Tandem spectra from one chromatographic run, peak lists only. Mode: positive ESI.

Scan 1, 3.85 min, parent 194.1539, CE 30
| MZ | relative abundance |
| --- | --- |
| 98.0600 | 2 |
| 104.0703 | 1 |
| 135.0439 | 6 |
| 138.0912 | 1 |
| 194.1538 | 100 |

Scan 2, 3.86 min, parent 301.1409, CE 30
| MZ | relative abundance |
| --- | --- |
| 213.5046 | 2 |
| 301.1412 | 100 |

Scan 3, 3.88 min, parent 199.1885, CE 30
| MZ | relative abundance |
| --- | --- |
| 74.0965 | 2 |
| 100.0756 | 1 |
| 199.1885 | 100 |

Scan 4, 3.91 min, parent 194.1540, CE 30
| MZ | relative abundance |
| --- | --- |
| 98.0601 | 2 |
| 104.0705 | 1 |
| 135.0440 | 5 |
| 194.1539 | 100 |

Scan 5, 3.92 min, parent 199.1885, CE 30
| MZ | relative abundance |
| --- | --- |
| 74.0964 | 2 |
| 80.9477 | 1 |
| 100.0754 | 1 |
| 199.1885 | 100 |

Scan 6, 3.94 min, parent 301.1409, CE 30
| MZ | relative abundance |
| --- | --- |
| 213.1859 | 3 |
| 301.1413 | 100 |

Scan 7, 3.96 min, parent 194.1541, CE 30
| MZ | relative abundance |
| --- | --- |
| 98.0599 | 2 |
| 135.0441 | 5 |
| 194.1538 | 100 |

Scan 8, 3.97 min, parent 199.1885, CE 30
| MZ | relative abundance |
| --- | --- |
| 74.0966 | 2 |
| 80.9478 | 2 |
| 82.9448 | 1 |
| 100.0758 | 1 |
| 199.1886 | 100 |

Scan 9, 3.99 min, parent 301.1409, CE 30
| MZ | relative abundance |
| --- | --- |
| 213.1759 | 4 |
| 301.1411 | 100 |

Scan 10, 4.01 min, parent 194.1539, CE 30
| MZ | relative abundance |
| --- | --- |
| 98.0600 | 1 |
| 135.0439 | 5 |
| 194.1538 | 100 |

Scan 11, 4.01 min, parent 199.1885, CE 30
| MZ | relative abundance |
| --- | --- |
| 74.0964 | 2 |
| 80.9477 | 1 |
| 84.0887 | 1 |
| 199.1885 | 100 |

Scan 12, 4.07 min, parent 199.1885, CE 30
| MZ | relative abundance |
| --- | --- |
| 74.0964 | 2 |
| 80.9478 | 1 |
| 100.0756 | 1 |
| 199.1886 | 100 |

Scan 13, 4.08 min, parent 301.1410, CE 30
| MZ | relative abundance |
| --- | --- |
| 213.4866 | 3 |
| 301.1411 | 100 |

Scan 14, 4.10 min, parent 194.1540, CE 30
| MZ | relative abundance |
| --- | --- |
| 98.0599 | 2 |
| 104.0704 | 1 |
| 135.0441 | 4 |
| 194.1539 | 100 |

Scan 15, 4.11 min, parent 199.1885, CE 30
| MZ | relative abundance |
| --- | --- |
| 74.0964 | 2 |
| 80.9478 | 2 |
| 82.9448 | 1 |
| 100.0758 | 1 |
| 199.1886 | 100 |

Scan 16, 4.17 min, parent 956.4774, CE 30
| MZ | relative abundance |
| --- | --- |
| 88.1120 | 100 |
| 869.3722 | 4 |

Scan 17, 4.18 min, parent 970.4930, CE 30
| MZ | relative abundance |
| --- | --- |
| 102.1277 | 100 |
| 119.0855 | 3 |
| 869.3721 | 5 |

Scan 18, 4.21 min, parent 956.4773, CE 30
| MZ | relative abundance |
| --- | --- |
| 88.1120 | 100 |
| 869.3707 | 3 |

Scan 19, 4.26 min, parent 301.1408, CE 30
| MZ | relative abundance |
| --- | --- |
| 218.9944 | 1 |
| 301.1417 | 100 |

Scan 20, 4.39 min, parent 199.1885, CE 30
| MZ | relative abundance |
| --- | --- |
| 74.0964 | 2 |
| 100.0756 | 1 |
| 199.1886 | 100 |

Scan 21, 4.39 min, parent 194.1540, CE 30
| MZ | relative abundance |
| --- | --- |
| 98.0599 | 1 |
| 104.0703 | 1 |
| 135.0438 | 4 |
| 194.1538 | 100 |

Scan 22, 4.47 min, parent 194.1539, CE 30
| MZ | relative abundance |
| --- | --- |
| 98.0599 | 1 |
| 104.0705 | 1 |
| 135.0439 | 4 |
| 194.1538 | 100 |

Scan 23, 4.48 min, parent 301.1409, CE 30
| MZ | relative abundance |
| --- | --- |
| 217.9142 | 1 |
| 301.1414 | 100 |

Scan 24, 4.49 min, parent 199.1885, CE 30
| MZ | relative abundance |
| --- | --- |
| 74.0966 | 2 |
| 100.0758 | 1 |
| 199.1887 | 100 |

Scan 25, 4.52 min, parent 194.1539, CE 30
| MZ | relative abundance |
| --- | --- |
| 98.0603 | 2 |
| 104.0704 | 1 |
| 135.0440 | 5 |
| 194.1539 | 100 |

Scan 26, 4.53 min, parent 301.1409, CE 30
| MZ | relative abundance |
| --- | --- |
| 300.9892 | 1 |
| 301.1414 | 100 |

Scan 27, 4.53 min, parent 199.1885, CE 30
| MZ | relative abundance |
| --- | --- |
| 74.0964 | 2 |
| 199.1886 | 100 |

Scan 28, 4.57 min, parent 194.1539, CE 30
| MZ | relative abundance |
| --- | --- |
| 98.0601 | 1 |
| 104.0705 | 1 |
| 135.0441 | 5 |
| 194.1538 | 100 |

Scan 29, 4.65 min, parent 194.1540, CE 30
| MZ | relative abundance |
| --- | --- |
| 98.0601 | 2 |
| 135.0441 | 4 |
| 194.1539 | 100 |

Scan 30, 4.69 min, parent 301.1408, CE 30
| MZ | relative abundance |
| --- | --- |
| 136.8307 | 1 |
| 301.1417 | 100 |

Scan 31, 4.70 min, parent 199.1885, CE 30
| MZ | relative abundance |
| --- | --- |
| 74.0965 | 2 |
| 100.0756 | 1 |
| 199.1887 | 100 |

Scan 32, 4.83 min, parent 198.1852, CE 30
| MZ | relative abundance |
| --- | --- |
| 83.0853 | 1 |
| 97.1011 | 1 |
| 198.1853 | 100 |

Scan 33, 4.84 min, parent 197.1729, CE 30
| MZ | relative abundance |
| --- | --- |
| 197.1729 | 100 |

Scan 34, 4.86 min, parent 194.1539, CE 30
| MZ | relative abundance |
| --- | --- |
| 98.0598 | 1 |
| 135.0438 | 3 |
| 194.1539 | 100 |

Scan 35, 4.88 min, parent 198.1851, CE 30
| MZ | relative abundance |
| --- | --- |
| 83.0855 | 1 |
| 198.1852 | 100 |

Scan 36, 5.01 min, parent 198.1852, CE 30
| MZ | relative abundance |
| --- | --- |
| 83.0858 | 1 |
| 97.1011 | 1 |
| 198.1853 | 100 |

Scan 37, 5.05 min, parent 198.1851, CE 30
| MZ | relative abundance |
| --- | --- |
| 83.0855 | 1 |
| 198.1853 | 100 |

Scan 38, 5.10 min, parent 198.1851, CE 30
| MZ | relative abundance |
| --- | --- |
| 83.0854 | 1 |
| 97.1012 | 1 |
| 198.1853 | 100 |

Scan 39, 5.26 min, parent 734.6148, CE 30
| MZ | relative abundance |
| --- | --- |
| 86.0964 | 8 |
| 124.9997 | 4 |
| 184.0731 | 100 |
| 185.0764 | 3 |

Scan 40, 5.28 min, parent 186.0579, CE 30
| MZ | relative abundance |
| --- | --- |
| 93.0572 | 1 |
| 106.0651 | 6 |
| 168.0473 | 3 |
| 186.0580 | 100 |

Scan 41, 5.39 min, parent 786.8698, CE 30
| MZ | relative abundance |
| --- | --- |
| 86.0964 | 10 |
| 124.9999 | 4 |
| 184.0733 | 100 |

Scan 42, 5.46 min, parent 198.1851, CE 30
| MZ | relative abundance |
| --- | --- |
| 83.0853 | 1 |
| 97.1011 | 1 |
| 198.1852 | 100 |

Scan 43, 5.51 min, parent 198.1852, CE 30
| MZ | relative abundance |
| --- | --- |
| 83.0855 | 1 |
| 97.1011 | 1 |
| 198.1852 | 100 |

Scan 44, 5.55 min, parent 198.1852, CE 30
| MZ | relative abundance |
| --- | --- |
| 83.0856 | 1 |
| 97.1009 | 1 |
| 198.1853 | 100 |

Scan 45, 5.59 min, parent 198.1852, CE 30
| MZ | relative abundance |
| --- | --- |
| 83.0857 | 1 |
| 198.1854 | 100 |

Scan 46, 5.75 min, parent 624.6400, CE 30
| MZ | relative abundance |
| --- | --- |
| 88.1121 | 100 |
| 282.2792 | 3 |

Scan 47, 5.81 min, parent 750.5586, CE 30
| MZ | relative abundance |
| --- | --- |
| 88.1121 | 100 |

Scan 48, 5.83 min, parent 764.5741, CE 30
| MZ | relative abundance |
| --- | --- |
| 102.1277 | 100 |

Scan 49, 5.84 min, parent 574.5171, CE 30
| MZ | relative abundance |
| --- | --- |
| 574.5167 | 100 |
| 574.7279 | 1 |

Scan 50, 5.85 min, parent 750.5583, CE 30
| MZ | relative abundance |
| --- | --- |
| 88.1121 | 100 |

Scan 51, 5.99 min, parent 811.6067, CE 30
| MZ | relative abundance |
| --- | --- |
| 86.0964 | 9 |
| 124.9998 | 5 |
| 184.0732 | 100 |

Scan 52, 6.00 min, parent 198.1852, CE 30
| MZ | relative abundance |
| --- | --- |
| 83.0853 | 1 |
| 97.1011 | 1 |
| 198.1853 | 100 |

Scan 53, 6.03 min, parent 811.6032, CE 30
| MZ | relative abundance |
| --- | --- |
| 86.0964 | 10 |
| 124.9998 | 5 |
| 146.9817 | 7 |
| 184.0732 | 100 |
| 752.5270 | 4 |
| 811.5970 | 7 |

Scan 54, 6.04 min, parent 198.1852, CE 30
| MZ | relative abundance |
| --- | --- |
| 83.0856 | 1 |
| 97.1010 | 1 |
| 198.1853 | 100 |

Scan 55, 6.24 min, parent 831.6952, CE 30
| MZ | relative abundance |
| --- | --- |
| 86.0964 | 8 |
| 124.9998 | 4 |
| 184.0733 | 100 |

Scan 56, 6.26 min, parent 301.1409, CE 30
| MZ | relative abundance |
| --- | --- |
| 214.7417 | 2 |
| 301.1416 | 100 |

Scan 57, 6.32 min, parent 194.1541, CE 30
| MZ | relative abundance |
| --- | --- |
| 98.0601 | 2 |
| 104.0705 | 1 |
| 135.0440 | 4 |
| 194.1538 | 100 |

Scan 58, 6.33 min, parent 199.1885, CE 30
| MZ | relative abundance |
| --- | --- |
| 74.0964 | 3 |
| 199.1887 | 100 |

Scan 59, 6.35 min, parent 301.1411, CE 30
| MZ | relative abundance |
| --- | --- |
| 214.7521 | 2 |
| 301.1416 | 100 |

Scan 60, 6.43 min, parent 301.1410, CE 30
| MZ | relative abundance |
| --- | --- |
| 214.7528 | 1 |
| 301.1412 | 100 |

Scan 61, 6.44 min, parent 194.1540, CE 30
| MZ | relative abundance |
| --- | --- |
| 98.0600 | 1 |
| 135.0442 | 4 |
| 194.1539 | 100 |

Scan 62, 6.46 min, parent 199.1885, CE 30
| MZ | relative abundance |
| --- | --- |
| 74.0966 | 2 |
| 80.9478 | 1 |
| 199.1886 | 100 |

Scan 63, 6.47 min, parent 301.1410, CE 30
| MZ | relative abundance |
| --- | --- |
| 216.7579 | 2 |
| 301.1411 | 100 |

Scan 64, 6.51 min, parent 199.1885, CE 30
| MZ | relative abundance |
| --- | --- |
| 74.0965 | 2 |
| 100.0757 | 1 |
| 199.1886 | 100 |

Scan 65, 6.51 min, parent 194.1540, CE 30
| MZ | relative abundance |
| --- | --- |
| 98.0599 | 1 |
| 104.0703 | 1 |
| 135.0439 | 4 |
| 194.1538 | 100 |

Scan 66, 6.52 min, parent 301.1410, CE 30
| MZ | relative abundance |
| --- | --- |
| 300.9953 | 1 |
| 301.1417 | 100 |

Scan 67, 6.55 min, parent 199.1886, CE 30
| MZ | relative abundance |
| --- | --- |
| 74.0965 | 3 |
| 100.0757 | 1 |
| 199.1887 | 100 |

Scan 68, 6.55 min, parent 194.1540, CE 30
| MZ | relative abundance |
| --- | --- |
| 98.0600 | 1 |
| 135.0440 | 4 |
| 194.1539 | 100 |

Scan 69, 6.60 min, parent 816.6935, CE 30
| MZ | relative abundance |
| --- | --- |
| 86.0964 | 9 |
| 124.9998 | 4 |
| 184.0732 | 100 |
| 185.0766 | 7 |
| 186.0776 | 5 |

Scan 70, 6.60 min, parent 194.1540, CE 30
| MZ | relative abundance |
| --- | --- |
| 98.0598 | 1 |
| 104.0704 | 1 |
| 135.0438 | 4 |
| 194.1539 | 100 |

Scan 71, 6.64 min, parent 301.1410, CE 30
| MZ | relative abundance |
| --- | --- |
| 217.7864 | 1 |
| 301.1412 | 100 |

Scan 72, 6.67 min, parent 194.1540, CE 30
| MZ | relative abundance |
| --- | --- |
| 98.0603 | 1 |
| 104.0711 | 1 |
| 135.0441 | 4 |
| 194.1539 | 100 |

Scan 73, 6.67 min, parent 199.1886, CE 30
| MZ | relative abundance |
| --- | --- |
| 74.0965 | 2 |
| 80.9480 | 1 |
| 83.0854 | 1 |
| 100.0756 | 1 |
| 199.1886 | 100 |

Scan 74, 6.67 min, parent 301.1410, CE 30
| MZ | relative abundance |
| --- | --- |
| 106.0652 | 1 |
| 301.1412 | 100 |

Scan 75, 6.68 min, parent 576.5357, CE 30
| MZ | relative abundance |
| --- | --- |
| 110.9988 | 14 |
| 146.5379 | 13 |
| 214.0155 | 100 |

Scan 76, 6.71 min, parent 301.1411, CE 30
| MZ | relative abundance |
| --- | --- |
| 214.7471 | 2 |
| 301.1411 | 100 |

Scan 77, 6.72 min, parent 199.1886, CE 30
| MZ | relative abundance |
| --- | --- |
| 74.0965 | 2 |
| 80.9479 | 1 |
| 100.0758 | 1 |
| 199.1887 | 100 |

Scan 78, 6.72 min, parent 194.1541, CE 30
| MZ | relative abundance |
| --- | --- |
| 98.0602 | 2 |
| 135.0440 | 4 |
| 194.1539 | 100 |

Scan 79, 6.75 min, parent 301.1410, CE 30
| MZ | relative abundance |
| --- | --- |
| 301.1412 | 100 |

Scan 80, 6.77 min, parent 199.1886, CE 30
| MZ | relative abundance |
| --- | --- |
| 74.0966 | 1 |
| 80.9478 | 1 |
| 100.0757 | 1 |
| 199.1887 | 100 |

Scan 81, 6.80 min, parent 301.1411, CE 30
| MZ | relative abundance |
| --- | --- |
| 218.9729 | 1 |
| 301.1416 | 100 |

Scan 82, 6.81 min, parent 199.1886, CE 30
| MZ | relative abundance |
| --- | --- |
| 74.0964 | 2 |
| 83.0853 | 1 |
| 199.1887 | 100 |

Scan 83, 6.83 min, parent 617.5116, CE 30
| MZ | relative abundance |
| --- | --- |
| 313.2709 | 1 |
| 339.2872 | 1 |
| 617.5033 | 100 |

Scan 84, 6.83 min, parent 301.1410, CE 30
| MZ | relative abundance |
| --- | --- |
| 214.0705 | 1 |
| 301.1414 | 100 |

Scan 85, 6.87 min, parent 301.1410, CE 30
| MZ | relative abundance |
| --- | --- |
| 217.6510 | 1 |
| 301.1412 | 100 |

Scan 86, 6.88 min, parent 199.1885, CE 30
| MZ | relative abundance |
| --- | --- |
| 74.0964 | 2 |
| 80.9480 | 1 |
| 100.0757 | 1 |
| 199.1886 | 100 |

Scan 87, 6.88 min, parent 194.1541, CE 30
| MZ | relative abundance |
| --- | --- |
| 98.0603 | 2 |
| 104.0704 | 1 |
| 135.0441 | 4 |
| 194.1538 | 100 |

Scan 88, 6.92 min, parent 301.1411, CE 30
| MZ | relative abundance |
| --- | --- |
| 245.0775 | 1 |
| 301.1411 | 100 |

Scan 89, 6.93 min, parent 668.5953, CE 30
| MZ | relative abundance |
| --- | --- |
| 167.1404 | 1 |
| 668.5953 | 100 |

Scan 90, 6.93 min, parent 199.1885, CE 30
| MZ | relative abundance |
| --- | --- |
| 74.0964 | 2 |
| 80.9480 | 2 |
| 82.9447 | 1 |
| 83.0856 | 1 |
| 100.0757 | 1 |
| 199.1887 | 100 |

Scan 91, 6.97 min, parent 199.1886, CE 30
| MZ | relative abundance |
| --- | --- |
| 74.0964 | 2 |
| 80.9479 | 2 |
| 82.9448 | 1 |
| 100.0754 | 1 |
| 199.1886 | 100 |

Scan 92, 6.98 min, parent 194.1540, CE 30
| MZ | relative abundance |
| --- | --- |
| 98.0599 | 2 |
| 135.0440 | 4 |
| 194.1539 | 100 |

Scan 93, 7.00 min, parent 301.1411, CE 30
| MZ | relative abundance |
| --- | --- |
| 75.2818 | 1 |
| 301.1410 | 100 |

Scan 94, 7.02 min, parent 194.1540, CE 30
| MZ | relative abundance |
| --- | --- |
| 98.0601 | 1 |
| 135.0440 | 4 |
| 194.1538 | 100 |

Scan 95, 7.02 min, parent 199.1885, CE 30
| MZ | relative abundance |
| --- | --- |
| 74.0964 | 2 |
| 80.9479 | 2 |
| 82.9450 | 1 |
| 100.0756 | 1 |
| 199.1886 | 100 |

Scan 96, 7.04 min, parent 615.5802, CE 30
| MZ | relative abundance |
| --- | --- |
| 153.8872 | 1 |
| 615.5795 | 100 |

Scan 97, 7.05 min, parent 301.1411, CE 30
| MZ | relative abundance |
| --- | --- |
| 218.4768 | 1 |
| 301.1411 | 100 |

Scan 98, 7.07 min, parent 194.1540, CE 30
| MZ | relative abundance |
| --- | --- |
| 98.0598 | 1 |
| 135.0439 | 3 |
| 194.1539 | 100 |

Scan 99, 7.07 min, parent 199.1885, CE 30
| MZ | relative abundance |
| --- | --- |
| 74.0962 | 2 |
| 80.9479 | 2 |
| 82.9448 | 1 |
| 100.0756 | 1 |
| 199.1885 | 100 |

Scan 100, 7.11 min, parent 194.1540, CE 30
| MZ | relative abundance |
| --- | --- |
| 98.0598 | 2 |
| 135.0440 | 4 |
| 194.1538 | 100 |

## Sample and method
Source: Homo sapiens
Acquired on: Thermo Q Exactive HF hybrid Orbitrap
Treatment: fatty acid supplementation
Material: iPSC-derived cardiomyocytes
Mass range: lowmz
Time: 12 days
Method: reversed phase C18, positive mode
Genotype: wild type
Project: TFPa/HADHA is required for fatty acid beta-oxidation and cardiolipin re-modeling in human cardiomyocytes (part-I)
